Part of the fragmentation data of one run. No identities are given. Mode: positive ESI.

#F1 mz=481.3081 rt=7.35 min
mz,intensity
481.306,100
479.334,8
465.111,3
419.024,3
329.738,3
309.192,3
284.267,23
283.262,76
239.237,6
164.184,3
133.087,12
102.066,4
93.073,3
89.060,10

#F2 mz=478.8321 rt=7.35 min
mz,intensity
470.324,8
463.880,6
408.224,5
351.211,5
284.267,23
283.264,100
239.241,10
188.106,6
177.111,12
164.105,5
152.056,5
144.084,5
133.087,24
89.062,25

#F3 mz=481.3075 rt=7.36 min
mz,intensity
481.307,100
479.331,5
478.295,2
377.217,2
284.270,11
283.263,45
239.237,3
210.116,2
199.173,2
188.103,2
177.112,6
133.086,9
95.088,4
89.058,2

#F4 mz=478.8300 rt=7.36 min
mz,intensity
289.168,4
284.269,23
283.264,100
240.241,3
239.232,5
188.106,4
186.105,4
177.109,5
166.092,9
166.071,4
133.083,9
109.104,5
95.087,4
89.060,8

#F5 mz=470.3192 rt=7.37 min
mz,intensity
467.307,14
341.239,9
329.232,8
306.178,9
284.270,36
283.265,100
239.236,13
232.126,8
219.884,9
153.095,9
133.089,11
131.068,8
123.118,8
89.059,12

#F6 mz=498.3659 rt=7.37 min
mz,intensity
498.368,3
496.816,7
496.310,6
495.577,5
377.193,4
327.290,4
284.265,14
283.263,100
163.106,3
133.088,5
124.082,4
95.090,3
89.061,9
85.101,7

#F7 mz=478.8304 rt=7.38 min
mz,intensity
470.314,8
351.204,4
329.233,4
327.292,4
284.267,16
283.263,100
240.243,4
239.237,14
221.139,5
188.106,4
165.170,3
133.088,13
89.060,10
85.099,3

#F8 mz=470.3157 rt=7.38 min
mz,intensity
467.269,5
444.391,5
329.230,5
284.269,11
283.265,100
254.903,6
239.253,11
239.231,8
200.119,5
194.940,5
187.867,5
177.112,9
130.157,5
95.086,9

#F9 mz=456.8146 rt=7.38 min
mz,intensity
401.165,7
373.774,6
365.154,6
284.266,13
283.265,100
239.241,9
227.139,7
210.122,5
195.135,6
188.106,5
166.868,8
165.142,6
133.088,20
107.068,6

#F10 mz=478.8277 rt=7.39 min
mz,intensity
470.323,6
284.273,8
283.264,100
282.212,4
255.233,9
241.146,5
239.235,7
232.127,4
210.113,5
177.113,7
161.060,4
150.826,5
116.995,4
89.061,13

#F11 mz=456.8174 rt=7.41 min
mz,intensity
454.396,10
320.044,8
284.268,12
283.263,100
283.216,11
239.234,12
225.016,8
177.108,8
177.089,8
172.142,8
166.073,9
137.136,9
117.095,10
109.102,8

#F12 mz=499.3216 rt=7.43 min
mz,intensity
499.324,100
497.342,13
456.947,4
440.261,8
339.226,5
329.170,4
307.713,5
283.263,12
210.117,4
184.075,5
178.115,4
133.085,8
116.071,8
89.063,8

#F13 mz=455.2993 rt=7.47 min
mz,intensity
455.296,100
453.342,9
435.281,8
426.332,10
393.290,7
371.208,11
369.252,7
313.276,8
284.816,9
283.266,7
282.022,6
279.019,6
171.137,7
81.071,9

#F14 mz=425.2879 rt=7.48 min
mz,intensity
425.290,100
409.303,3
387.313,4
371.297,4
233.090,3
217.166,4
205.122,4
165.088,7
163.100,3
157.102,3
155.143,3
135.122,5
89.059,5
87.043,3

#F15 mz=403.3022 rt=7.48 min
mz,intensity
401.281,6
397.103,7
343.214,4
296.288,4
286.333,3
284.276,21
283.264,100
283.211,5
271.116,5
166.086,28
122.984,5
120.081,12
111.122,3
75.011,7

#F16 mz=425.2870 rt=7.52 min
mz,intensity
425.290,100
375.172,6
365.210,5
305.285,4
284.270,4
282.236,4
278.107,3
177.090,5
171.116,4
161.124,3
151.080,4
147.029,3
125.130,4
99.082,5

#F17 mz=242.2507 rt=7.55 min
mz,intensity
242.251,100
171.133,12
158.150,12
125.013,12
85.103,35
84.079,13

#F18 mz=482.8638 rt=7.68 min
mz,intensity
481.351,100
481.278,7
480.513,5
479.405,5
465.397,7
463.351,7
421.253,6
381.333,11
350.165,8
297.239,7
271.063,7
226.187,8
191.110,9
111.007,8

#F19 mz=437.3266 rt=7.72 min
mz,intensity
437.326,100
435.399,5
435.287,6
435.226,5
391.144,4
369.344,7
325.273,4
279.239,4
239.150,5
229.995,4
116.994,18
98.984,48
87.045,5
85.104,5

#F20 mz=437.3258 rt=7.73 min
mz,intensity
437.324,100
435.469,4
421.344,5
411.362,3
383.209,4
363.045,3
332.946,3
317.212,3
230.981,3
198.971,3
179.019,4
116.991,6
98.984,43
89.058,3

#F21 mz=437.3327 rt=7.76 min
mz,intensity
437.328,100
419.367,6
416.198,5
381.221,5
376.307,8
298.983,9
281.105,4
270.319,6
233.183,7
178.172,10
155.101,9
151.098,7
116.994,18
98.985,31

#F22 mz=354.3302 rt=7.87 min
mz,intensity
349.313,19
333.292,11
332.298,23
331.303,100
314.309,10
313.287,28
239.183,10
172.917,13
168.147,10
149.100,18
147.083,20
117.072,15
85.101,13
75.028,19

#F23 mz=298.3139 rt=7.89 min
mz,intensity
298.310,100
257.267,11
256.922,9
256.264,98
256.230,8
256.202,7
239.151,11
214.137,6
210.112,5
135.117,9
102.092,6
88.077,9
83.084,6

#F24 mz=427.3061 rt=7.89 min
mz,intensity
427.305,100
425.435,8
425.361,7
425.323,16
425.139,14
416.664,5
410.312,11
285.137,8
242.143,7
209.132,8
138.132,6

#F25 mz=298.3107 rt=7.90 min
mz,intensity
298.312,100
296.293,3
257.263,14
256.266,66
242.276,6
214.157,5
210.950,5
183.181,8
147.109,6
126.093,4
116.106,11
111.094,6
102.094,6
85.103,5

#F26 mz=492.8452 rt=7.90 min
mz,intensity
484.339,6
482.256,4
312.295,29
311.295,100
309.284,4
265.165,8
254.147,5
221.134,7
188.101,5
171.137,5
166.089,4
133.087,6
89.062,17
85.103,4

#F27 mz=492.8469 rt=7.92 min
mz,intensity
492.847,9
343.253,4
312.300,15
311.293,100
267.271,9
232.129,4
227.196,10
177.114,6
166.072,4
148.165,4
144.076,4
133.086,17
97.103,5
89.059,13

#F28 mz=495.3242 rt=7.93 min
mz,intensity
495.324,100
351.202,2
312.299,10
311.295,46
267.274,4
232.128,3
221.142,2
177.114,5
175.096,2
171.138,2
133.087,3
89.061,3
85.101,2
81.072,2

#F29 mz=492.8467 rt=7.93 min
mz,intensity
484.356,8
439.335,7
435.357,7
386.373,8
312.299,26
311.295,100
311.264,14
272.750,10
243.284,7
177.113,12
175.097,8
155.190,10
133.088,24
89.060,15

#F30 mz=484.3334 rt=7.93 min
mz,intensity
482.402,37
481.355,15
481.255,7
312.299,36
312.253,8
311.296,100
267.271,18
243.294,8
188.103,7
166.091,18
144.079,7
109.103,9
89.061,18
87.043,11

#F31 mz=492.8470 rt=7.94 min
mz,intensity
466.387,6
463.328,9
321.191,6
313.281,6
312.302,26
311.296,100
305.176,8
267.266,14
243.147,8
232.137,10
210.120,10
124.085,9
97.076,9
89.062,10

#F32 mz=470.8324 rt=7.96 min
mz,intensity
468.376,7
464.240,9
460.112,6
437.242,7
335.303,11
313.305,10
311.296,100
251.064,9
213.065,6
156.906,14
149.133,8
133.087,11
99.121,9
81.071,11

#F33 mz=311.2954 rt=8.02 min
mz,intensity
311.297,100
309.325,3
270.278,3
261.775,5
257.271,4
238.070,5
177.112,3
137.135,3
128.084,6
99.044,3
97.100,3
88.077,12
85.100,3
85.066,4

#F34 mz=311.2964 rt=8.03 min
mz,intensity
311.298,100
292.078,5
270.281,4
239.257,5
230.050,6
211.173,5
201.156,5
186.876,5
123.120,6
99.118,4
89.080,5
88.075,9
85.101,7
83.083,4

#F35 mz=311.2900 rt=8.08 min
mz,intensity
309.330,100
291.866,45
270.319,55
253.012,77
163.158,90
111.122,57
108.089,72
100.071,62
93.074,55

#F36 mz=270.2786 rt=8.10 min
mz,intensity
270.281,100
252.267,10
233.190,5
215.119,6
189.995,4
110.102,8
85.028,9

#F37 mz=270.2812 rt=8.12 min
mz,intensity
270.278,100
187.053,4
158.155,3
123.114,5

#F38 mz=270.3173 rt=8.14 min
mz,intensity
270.318,100
251.208,5
226.804,6
217.066,6
193.152,5
97.103,7

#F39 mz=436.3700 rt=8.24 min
mz,intensity
419.364,5
417.357,5
377.152,6
349.209,6
311.291,17
271.247,4
197.015,10
180.985,6
174.099,7
116.996,16
99.119,7
98.985,100
89.057,5
83.010,6

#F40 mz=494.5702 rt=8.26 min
mz,intensity
494.567,100
480.390,5
475.391,6
457.326,7
395.269,5
375.253,5
338.823,4
309.224,4
284.273,9
107.090,4
100.978,7
98.988,19
97.099,6
85.100,6

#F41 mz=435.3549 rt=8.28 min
mz,intensity
433.299,7
301.095,4
283.087,4
268.114,5
267.173,5
228.999,3
214.008,3
212.959,3
198.982,3
197.012,6
116.995,10
116.974,3
98.986,100
85.103,4

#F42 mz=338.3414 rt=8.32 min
mz,intensity
338.345,100
336.330,9
322.318,18
321.322,25
303.298,8
299.302,13
298.312,12
259.065,9
254.251,9
205.197,9
200.205,10
175.093,9
141.141,8
93.072,14

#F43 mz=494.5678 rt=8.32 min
mz,intensity
494.567,100
492.510,6
475.882,7
435.364,16
394.335,7
319.209,10
304.870,9
283.173,8
267.172,5
232.129,11
193.125,12
177.141,9
147.105,7
98.986,19

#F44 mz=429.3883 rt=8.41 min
mz,intensity
427.370,10
427.306,19
395.382,8
394.380,14
393.373,11
346.779,10
228.998,7
179.001,8
139.078,9
131.083,11
124.088,10
109.101,100
97.093,9
85.067,9

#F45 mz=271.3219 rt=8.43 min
mz,intensity
271.319,100
256.225,13
252.202,15
235.211,21
232.883,19
226.150,22
155.179,17
143.089,13
85.101,43

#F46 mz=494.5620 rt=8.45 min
mz,intensity
494.568,100
492.574,8
474.319,6
225.095,6
221.137,8
205.049,8
199.168,6
174.097,7
151.116,6
101.059,6
99.083,5
98.984,20
89.061,7
85.098,5

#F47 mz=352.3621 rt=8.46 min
mz,intensity
352.358,100
350.323,7
350.180,10
333.351,6
293.257,5
286.001,7
253.129,6
202.861,9
170.193,9
165.166,8
100.078,4

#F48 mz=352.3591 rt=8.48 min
mz,intensity
352.361,100
350.347,5
335.285,5
310.339,10
283.319,6
282.303,5
260.251,7
256.262,9
250.257,6
233.232,12
227.185,7
213.171,8
210.220,7
100.075,8

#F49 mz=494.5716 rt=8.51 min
mz,intensity
494.565,100
435.352,20
435.262,6
357.321,8
278.249,7
188.034,6
141.169,7
135.118,9
133.081,7
105.135,8
99.080,5
98.987,33
83.051,7
77.022,10

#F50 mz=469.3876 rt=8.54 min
mz,intensity
469.389,100
467.535,56
467.323,17
467.227,11
466.537,43
348.224,11
323.261,11
239.155,26
227.197,10
226.065,9
219.861,9
135.121,13
89.064,15
87.050,13

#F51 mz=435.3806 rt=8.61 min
mz,intensity
433.304,12
268.169,5
267.173,14
214.001,5
212.996,3
197.013,6
179.005,4
166.992,5
165.091,3
151.099,4
133.100,4
98.985,100
93.036,4
80.977,4

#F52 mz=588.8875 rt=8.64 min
mz,intensity
588.889,71
586.909,20
586.419,29
586.038,15
585.893,24
450.364,13
380.282,13
232.061,14
228.211,26
227.201,100
186.113,14
177.116,18
133.076,19
115.110,13

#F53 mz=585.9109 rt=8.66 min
mz,intensity
585.914,27
582.847,16
582.415,8
567.100,10
332.220,7
331.339,8
286.178,7
270.815,9
228.208,9
227.201,100
199.170,9
149.099,7
117.087,8
101.061,7

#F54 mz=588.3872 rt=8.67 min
mz,intensity
588.388,100
586.418,10
585.426,9
583.289,9
479.257,9
352.252,13
348.260,14
310.314,20
284.830,10
227.200,32
205.060,10
199.173,10
117.093,11
95.087,12

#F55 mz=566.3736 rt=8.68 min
mz,intensity
566.374,100
564.852,7
564.396,11
563.372,7
311.317,7
310.314,25
299.305,16
283.266,9
282.286,17
227.202,38
221.147,12
199.173,7
177.110,10
117.093,7

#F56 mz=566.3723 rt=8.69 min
mz,intensity
566.375,100
563.892,9
327.340,12
311.312,6
310.310,18
301.204,16
289.748,6
283.284,7
282.274,12
281.302,7
229.213,8
227.206,24
183.178,7
175.151,6

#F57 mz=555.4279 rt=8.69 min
mz,intensity
555.424,100
553.492,8
553.407,6
538.451,9
422.016,7
291.243,14
282.277,12
240.177,6
229.205,8
227.202,24
221.149,9
122.110,8
95.087,6
88.047,8

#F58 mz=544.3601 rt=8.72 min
mz,intensity
544.359,100
542.381,17
541.543,14
541.484,11
305.208,15
243.105,12
228.202,12
227.198,22
157.129,10
133.088,16
131.090,17
109.097,13
87.044,12
83.064,10

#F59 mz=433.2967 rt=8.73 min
mz,intensity
433.301,21
414.293,6
365.233,4
228.999,6
214.984,7
213.006,6
198.990,8
195.997,4
194.996,9
179.007,5
165.989,4
165.093,4
116.997,13
98.985,100

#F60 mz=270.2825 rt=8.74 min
mz,intensity
270.286,100
251.238,21
239.218,14
187.979,13
168.082,16
85.099,13

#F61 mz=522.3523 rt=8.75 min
mz,intensity
522.353,100
290.825,30
281.814,31
271.316,31
270.315,53
268.987,29
268.262,30
268.172,31
245.227,28
227.201,52
214.084,28
190.900,71
97.101,34
89.057,32

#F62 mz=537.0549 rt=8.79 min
mz,intensity
535.327,13
534.552,11
419.223,13
371.095,13
299.305,18
297.259,10
282.280,100
269.993,9
249.219,10
235.085,11
215.148,17
123.119,9
117.087,18
89.061,10

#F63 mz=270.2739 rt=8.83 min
mz,intensity
265.905,88
252.202,64
202.093,100
198.150,68

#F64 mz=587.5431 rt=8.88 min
mz,intensity
587.549,100
585.540,9
585.425,12
334.242,12
310.307,7
279.235,9
258.899,8
243.169,8
204.150,12
199.173,9
187.146,9
171.133,7
155.148,7
117.058,19

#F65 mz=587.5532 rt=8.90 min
mz,intensity
587.548,100
585.468,10
329.208,9
326.031,9
311.286,6
266.244,7
233.176,5
203.142,8
190.903,6
175.082,9
149.083,7
117.091,12
117.058,6
115.071,6

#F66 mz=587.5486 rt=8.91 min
mz,intensity
587.555,100
586.034,9
571.510,9
543.357,8
315.229,10
291.031,9
261.110,9
233.172,9
199.998,9
154.123,9
154.087,9
154.068,8
117.089,16
104.044,10

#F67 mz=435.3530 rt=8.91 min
mz,intensity
435.356,6
433.233,3
327.285,3
315.197,2
267.220,3
267.174,13
194.996,2
125.095,3
116.992,4
115.070,3
107.084,3
98.984,100
98.961,3
85.101,3

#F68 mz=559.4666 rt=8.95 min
mz,intensity
559.473,100
557.372,11
556.408,7
541.463,7
310.315,9
302.710,6
244.176,7
233.177,12
175.136,29
145.104,9
124.090,6
117.091,13
109.103,6
87.048,11

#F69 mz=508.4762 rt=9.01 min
mz,intensity
506.528,38
506.417,33
506.336,54
505.338,100
490.462,36
311.295,34
284.787,38
284.210,42
277.094,35
260.078,34
256.270,38
254.249,36
237.241,34
142.062,39

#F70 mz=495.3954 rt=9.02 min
mz,intensity
495.395,19
487.338,14
479.363,13
457.338,14
435.363,31
373.810,13
269.301,14
269.005,18
268.183,16
267.169,38
191.181,15
175.133,16
145.102,13
98.985,100

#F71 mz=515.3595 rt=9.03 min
mz,intensity
515.359,100
513.431,7
512.498,9
465.947,9
372.145,8
356.181,10
326.130,9
309.132,10
303.228,8
301.805,13
291.835,9
208.082,7
200.222,8
171.140,9

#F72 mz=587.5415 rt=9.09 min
mz,intensity
587.549,100
585.484,5
585.442,5
584.448,5
558.013,9
531.243,6
345.288,5
309.145,6
270.139,6
228.201,5
175.134,8
154.133,5
151.154,5
89.061,4

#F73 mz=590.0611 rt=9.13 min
mz,intensity
590.069,28
588.549,43
588.462,10
588.429,9
588.387,21
587.548,100
587.301,8
586.861,7
477.900,8
352.261,7
229.933,7
145.127,8
145.100,7
115.076,9

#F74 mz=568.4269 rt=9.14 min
mz,intensity
566.569,32
565.569,66
565.381,2
327.337,16
311.316,28
310.311,88
310.265,5
309.327,12
300.305,7
299.308,27
284.284,5
283.285,19
282.280,100
281.298,14

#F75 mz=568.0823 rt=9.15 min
mz,intensity
566.573,33
565.569,80
565.506,6
328.339,6
327.337,15
311.317,21
310.312,94
309.327,11
300.308,4
299.306,13
283.284,15
282.280,100
281.296,20
117.092,5

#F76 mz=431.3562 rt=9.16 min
mz,intensity
429.368,15
429.311,11
429.280,29
281.034,12
221.157,9
207.103,14
195.142,9
193.189,9
189.086,9
167.071,40
165.096,13
161.060,12
151.074,10
98.986,100

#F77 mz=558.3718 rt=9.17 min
mz,intensity
558.374,100
556.360,48
543.476,33
515.307,44
349.265,29
227.198,39
221.124,29
213.169,28
203.114,34
195.146,28
124.089,45
103.041,29
91.053,34
87.043,57

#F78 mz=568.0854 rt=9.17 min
mz,intensity
566.571,40
565.566,68
328.353,4
327.341,9
311.318,31
310.311,100
309.326,15
299.311,18
284.286,4
283.285,16
282.280,98
281.297,13
117.094,5
87.047,4

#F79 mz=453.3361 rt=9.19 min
mz,intensity
453.331,100
391.323,9
338.046,9
335.079,8
310.039,9
271.164,9
267.176,8
249.105,8
219.110,10
208.920,9
187.037,55
138.140,12
98.982,8
87.040,11

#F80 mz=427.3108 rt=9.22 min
mz,intensity
425.453,55
325.002,53
223.098,61
201.161,61
189.128,49
167.073,100
167.056,45
165.085,94
163.059,49
138.128,45
135.119,76
109.100,49
98.061,88
95.044,45

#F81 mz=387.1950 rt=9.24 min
mz,intensity
385.257,100
371.374,21
345.160,26
342.198,16
341.197,42
340.354,21
223.066,36
177.110,30
142.939,28
139.062,24
133.038,21
119.088,29
89.060,26

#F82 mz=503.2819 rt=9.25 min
mz,intensity
503.281,100
501.345,16
501.299,10
457.275,13
354.368,7
333.012,7
256.245,10
227.154,10
184.893,8
166.046,8
162.912,11
133.091,10
98.985,8
88.077,14

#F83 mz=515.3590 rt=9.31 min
mz,intensity
513.374,60
504.375,81
478.426,100
428.387,55
353.863,67
308.816,98
252.271,62
236.233,50
227.200,60
162.905,62
137.136,71
90.980,60
84.080,90
80.949,74

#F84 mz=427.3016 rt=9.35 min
mz,intensity
427.299,100
425.386,7
425.328,6
401.978,5
388.342,5
355.342,6
217.206,9
191.107,10
185.099,8
167.103,5
165.095,17
164.087,6
135.080,6
90.978,6

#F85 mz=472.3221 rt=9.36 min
mz,intensity
470.428,62
470.319,48
419.231,40
413.697,49
363.192,37
307.099,40
292.143,51
290.286,37
286.037,51
273.168,49
233.222,40
187.155,38
187.097,60
98.985,100

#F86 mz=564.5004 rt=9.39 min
mz,intensity
562.466,8
562.330,25
561.488,7
561.330,33
327.333,16
311.318,34
310.312,70
309.325,14
299.307,9
283.287,9
282.281,100
281.299,12
163.150,5
146.113,6

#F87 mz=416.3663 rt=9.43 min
mz,intensity
416.362,100
414.243,11
191.111,8
180.883,7
179.102,8
178.094,11
173.105,6
165.092,8
152.081,23
151.075,58
146.116,7
119.085,6
95.087,6
80.949,14

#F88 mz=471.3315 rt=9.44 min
mz,intensity
469.351,73
468.554,91
468.528,80
468.388,53
423.331,96
409.132,56
408.238,64
273.242,82
266.261,89
247.150,44
213.067,100
188.908,51
174.080,78
138.072,93

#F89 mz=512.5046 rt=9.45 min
mz,intensity
512.508,68
510.409,93
509.543,83
494.493,88
492.459,34
475.455,32
466.384,29
465.377,29
270.285,54
252.270,100
242.254,35
157.122,31
156.173,31
133.087,28

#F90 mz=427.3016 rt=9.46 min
mz,intensity
427.302,100
407.021,4
384.734,5
365.016,4
248.873,6
177.092,9
175.116,6
165.092,19
139.044,9
135.118,11
131.085,7
127.041,8
83.087,9

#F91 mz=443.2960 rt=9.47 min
mz,intensity
441.448,69
441.322,51
425.278,62
423.455,77
399.247,100
368.065,74
282.310,59
261.019,59
236.919,69
193.086,56
188.154,59

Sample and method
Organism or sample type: Homo sapiens
Instrument: maXis impact HD
Preparation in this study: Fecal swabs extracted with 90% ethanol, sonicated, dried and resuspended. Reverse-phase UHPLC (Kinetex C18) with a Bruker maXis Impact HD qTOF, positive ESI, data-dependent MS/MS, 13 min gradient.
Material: stool (fecal swab)
Method: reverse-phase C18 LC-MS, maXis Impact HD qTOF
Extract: 90% ethanol-water
Dataset: American Gut Phase 1 - Metabolomics
